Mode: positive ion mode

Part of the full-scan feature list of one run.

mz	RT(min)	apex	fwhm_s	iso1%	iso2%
195.132	2.67	2.0e1	3	-	-
112.025	2.67	8.9e0	5	-	-
139.965	2.68	9.1e0	4	-	-
115.966	2.69	1.4e1	7	-	-
139.997	2.70	5.1e0	4	-	-
202.113	2.71	2.6e1	3	-	-
143.961	2.71	1.8e1	11	-	-
185.991	2.71	1.7e1	4	-	-
173.137	2.74	1.0e1	4	-	-
494.229	2.74	5.1e0	4	-	-
115.970	2.76	1.1e1	6	-	-
171.032	2.76	8.1e0	3	-	-
110.021	2.76	8.0e0	9	-	-
112.967	2.77	1.4e1	7	-	-
516.234	2.78	9.7e0	3	-	-
155.995	2.78	9.1e0	4	-	-
102.092	2.79	2.2e1	11	-	-
102.096	2.80	2.4e1	15	-	-
182.986	2.82	1.4e1	10	-	-
186.967	2.83	2.2e1	3	-	-
114.976	2.83	1.1e1	4	-	-
185.991	2.84	1.9e1	5	-	-
201.008	2.84	1.6e1	6	-	-
112.017	2.84	1.0e1	5	-	-
159.035	2.86	3.4e1	5	-	-
139.969	2.87	1.7e1	6	-	-
201.013	2.88	1.9e1	5	-	-
231.176	2.90	2.3e1	3	-	-
143.954	2.90	8.7e0	4	-	-
129.056	2.90	6.1e0	3	-	-
155.976	2.90	6.1e0	4	-	-
288.190	2.90	5.1e0	4	-	-
111.989	2.91	1.3e1	4	-	-
185.164	2.91	6.1e0	2	-	-
116.071	2.91	6.1e0	4	-	-
476.174	2.92	2.0e1	4	-	-
142.969	2.92	1.7e1	5	-	-
477.247	2.93	5.0e0	5	-	-
135.105	2.93	1.7e1	3	-	-
114.974	2.93	1.1e1	3	-	-
